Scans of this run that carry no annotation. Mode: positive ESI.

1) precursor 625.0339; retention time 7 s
623.0313 18
622.0287 100
558.0169 4
540.0056 12
477.9904 4
475.9925 2
455.9872 2
393.9714 2

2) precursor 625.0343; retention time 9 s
623.0321 17
622.0287 100
558.0162 4
540.0060 11
477.9892 4
475.9937 3
455.9871 2
393.9702 2

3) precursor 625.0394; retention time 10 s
623.0320 17
622.0291 100
558.0167 4
540.0058 11
477.9884 4
475.9934 2
393.9713 2

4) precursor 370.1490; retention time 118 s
208.0974 12
149.0512 3
148.0486 10
147.0431 100
143.1165 4
119.0494 3

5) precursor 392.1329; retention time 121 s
392.1324 63
390.1850 5
196.0918 23
195.0868 100
163.0388 9
138.0655 21

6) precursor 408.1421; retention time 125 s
320.1081 30
287.0677 16
269.0550 15
241.0771 100
235.0811 16
232.0724 98
217.0694 62
210.0768 14
204.0622 24
195.0870 42
175.0499 15
166.0453 30
153.0425 20
144.0368 18

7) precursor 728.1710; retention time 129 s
378.0884 13
377.0843 100
374.0758 3
215.0516 3
195.0884 7
164.0430 2
163.0384 16

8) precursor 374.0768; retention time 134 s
273.0304 16
255.0164 12
249.0268 10
237.0059 14
197.1273 7
197.0442 6
195.0883 20
189.0090 6
163.0395 100
145.0281 15
138.0661 7
135.0440 20
124.9910 10
117.0338 9

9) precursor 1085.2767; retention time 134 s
747.1449 4
731.1840 2
379.0896 4
378.0875 19
377.0850 100
374.0745 2
163.0387 12

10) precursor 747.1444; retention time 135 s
747.1449 11
573.0986 9
429.0706 26
411.0546 12
394.1588 13
393.0550 10
392.1039 16
391.0993 100
377.0847 57
215.0517 20
199.0361 11
197.0409 8
177.0563 12
163.0376 27

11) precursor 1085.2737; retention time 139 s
732.1865 4
731.1747 8
379.0901 6
378.0890 19
377.0851 100
359.0735 4
163.0386 10

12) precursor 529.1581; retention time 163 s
527.1996 5
527.1406 6
526.2228 5
303.0852 5
297.0903 7
196.0836 6
195.0871 100
194.0808 6
164.0457 6
163.0385 81
145.0273 12
138.0695 6
135.0430 8

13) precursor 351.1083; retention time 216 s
349.1485 5
259.0796 6
217.0889 8
216.0990 6
191.1220 6
186.0906 5
178.0850 6
178.0602 11
177.0545 100
161.1013 7
149.0590 14
145.0284 50
137.0626 7
117.0351 9

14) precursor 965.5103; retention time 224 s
304.1990 9
303.1952 45
287.1909 2
286.1884 23
285.1849 100
267.1743 2
257.1550 3
239.1797 7
229.1227 4
163.0600 4
145.0491 4

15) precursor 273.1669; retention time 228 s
273.1669 100
271.1433 8
228.1034 6
226.0839 11
214.0790 7
183.0480 6
175.0756 7
173.0746 7
162.0649 9
161.0567 12
157.0703 6
144.0806 7
143.0883 7
118.0647 7

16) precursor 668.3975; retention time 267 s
666.2622 8
539.2876 18
538.2867 39
510.2885 10
426.2052 25
425.2027 100
398.2137 17
397.2074 83
313.1217 10
312.1191 46
284.1224 10
241.0808 10
163.0368 9
86.0972 29

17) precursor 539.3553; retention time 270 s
410.2490 15
409.2436 43
382.2520 12
381.2498 44
297.1626 10
296.1603 53
269.1675 4
268.1653 29
227.1748 8
199.1803 18
183.0747 8
155.0811 8
87.1003 6
86.0972 100

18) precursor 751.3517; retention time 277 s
751.3503 100
749.3762 8
749.3032 11
749.2386 5
748.3386 8
748.2838 6
558.2595 4
492.2398 4
491.2485 7
229.1551 7
226.1144 5
195.0886 4
159.0899 11
120.0810 4

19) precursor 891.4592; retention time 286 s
711.3672 6
485.2761 16
457.2815 10
408.1960 23
407.1927 100
391.1711 6
390.1677 26
373.1945 7
372.1904 16
362.1707 9
228.1050 6
227.1014 57
199.1064 16
120.0813 20

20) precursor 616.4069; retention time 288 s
616.4069 33
614.2376 21
558.0166 38
540.0053 100
485.3116 19
477.9910 51
475.9951 32
455.9830 26
415.9678 19
393.9697 25
386.2446 36
273.1595 38
245.1645 26
98.0968 71

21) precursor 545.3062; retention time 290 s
543.2620 5
543.2020 4
487.2314 4
340.2059 7
339.2033 20
292.2020 4
227.1182 6
226.1175 49
211.1439 4
208.1172 16
207.1125 100
195.0880 4
151.1222 29
86.0965 6

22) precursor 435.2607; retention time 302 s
335.1925 7
292.2014 9
229.1539 5
222.1087 2
208.1160 16
207.1126 100
179.1168 13
152.1222 4
151.1229 45
116.0712 3

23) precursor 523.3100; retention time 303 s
523.3105 100
521.3343 6
521.2954 10
521.2549 8
521.2089 8
411.2318 10
410.2281 78
364.2189 12
362.1389 6
317.1079 6
298.1443 12
297.1392 38
245.0872 8
195.0850 8

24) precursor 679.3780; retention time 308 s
679.3776 100
677.3189 11
677.2568 9
676.2927 5
424.2379 5
191.0689 8
183.1164 5
120.0823 6
81.0333 6

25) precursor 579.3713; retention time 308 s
579.3732 100
577.3308 5
577.2512 4
577.1843 3
576.2566 3
446.2415 3
419.2468 3
418.2461 6
235.1451 10
210.0880 2
207.1489 11
195.0849 6
165.0593 3
110.0709 3

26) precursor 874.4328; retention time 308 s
552.4108 6
457.2808 7
440.3262 6
439.3234 8
391.1664 25
390.1659 100
372.1880 14
372.1555 12
344.1606 9
326.2477 10
320.1545 8
213.1570 7
209.0902 6
120.0815 15

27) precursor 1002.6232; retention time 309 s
1002.6218 100
1000.5038 2
1000.3716 2
999.4789 2
999.4216 2
999.3692 2
998.4614 2
689.4268 2
493.3039 2
475.2946 2
392.2455 2
364.2548 2
293.1814 2
180.1009 3

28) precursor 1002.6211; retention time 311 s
1002.6240 100
1000.6125 3
1000.4338 2
999.5162 2
999.4341 3
761.4570 2
760.4534 7
671.4093 3
590.3553 3
572.3436 2
489.3086 4
390.2464 5
229.1575 2
227.1052 2

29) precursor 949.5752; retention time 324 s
949.5754 100
947.5579 13
947.3793 6
644.0024 7
631.4273 4
630.4202 6
602.4219 5
291.1698 4
263.1773 8
136.0762 4

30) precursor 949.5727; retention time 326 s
949.5743 100
947.5918 4
947.5542 4
947.4347 5
946.5009 5
630.4227 11
320.1667 4
291.1701 3
263.1750 8
211.1464 4
120.0814 4
86.0976 3

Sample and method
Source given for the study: food metagenome
MS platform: maXis
Study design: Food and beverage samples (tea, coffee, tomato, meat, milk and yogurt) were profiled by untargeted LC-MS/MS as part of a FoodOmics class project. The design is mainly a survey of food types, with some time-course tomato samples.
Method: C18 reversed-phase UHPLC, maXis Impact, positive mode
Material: coffee
Extract: ethanol
Project: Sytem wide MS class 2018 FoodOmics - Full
